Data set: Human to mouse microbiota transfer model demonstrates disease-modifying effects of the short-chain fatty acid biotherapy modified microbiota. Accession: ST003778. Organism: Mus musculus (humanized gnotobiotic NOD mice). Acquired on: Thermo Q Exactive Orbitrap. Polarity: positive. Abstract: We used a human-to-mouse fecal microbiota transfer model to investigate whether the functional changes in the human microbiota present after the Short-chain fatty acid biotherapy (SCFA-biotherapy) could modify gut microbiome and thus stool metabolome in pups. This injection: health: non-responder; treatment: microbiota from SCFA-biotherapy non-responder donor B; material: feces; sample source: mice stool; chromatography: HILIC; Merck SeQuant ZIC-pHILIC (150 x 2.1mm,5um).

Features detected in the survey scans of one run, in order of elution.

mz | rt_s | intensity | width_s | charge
277.119 | 362 | 1.3e6 | 25 | -
389.171 | 362 | 1.3e6 | 19 | -
199.061 | 362 | 1.3e6 | 71 | -
250.108 | 362 | 1.2e6 | 31 | -
239.055 | 362 | 1.2e6 | 13 | -
379.102 | 362 | 1.2e6 | 38 | -
264.123 | 362 | 1.2e6 | 38 | -
468.187 | 362 | 1.2e6 | 33 | -
376.139 | 362 | 1.2e6 | 25 | -
380.172 | 362 | 1.1e6 | 84 | -
410.145 | 362 | 1.1e6 | 44 | -
218.093 | 362 | 1.0e6 | 41 | -
306.097 | 362 | 1.0e6 | 23 | -
347.161 | 362 | 1.0e6 | 9 | -
238.072 | 363 | 4.2e6 | 20 | -
270.098 | 363 | 3.9e6 | 60 | -
242.103 | 363 | 1.9e6 | 40 | -
184.097 | 363 | 1.9e6 | 31 | -
198.077 | 363 | 1.7e6 | 21 | -
362.218 | 363 | 1.7e6 | 5 | -
270.134 | 363 | 1.5e6 | 34 | -
473.214 | 363 | 1.4e6 | 23 | -
273.124 | 363 | 1.3e6 | 15 | -
428.156 | 363 | 1.3e6 | 21 | -
361.140 | 363 | 1.3e6 | 44 | -
330.154 | 363 | 1.0e6 | 24 | -
243.087 | 364 | 5.0e6 | 46 | -
281.092 | 364 | 4.3e6 | 27 | -
248.092 | 364 | 3.5e6 | 41 | -
219.087 | 364 | 1.8e6 | 26 | -
202.108 | 364 | 1.7e6 | 33 | -
207.066 | 364 | 1.2e6 | 72 | -
111.044 | 364 | 1.2e6 | 27 | -
417.203 | 364 | 1.2e6 | 16 | -
262.107 | 364 | 1.1e6 | 63 | -
264.087 | 364 | 1.1e6 | 36 | -
268.082 | 364 | 1.1e6 | 21 | -
292.140 | 364 | 1.0e6 | 13 | -
235.108 | 365 | 5.4e6 | 31 | -
224.103 | 365 | 5.0e6 | 88 | -
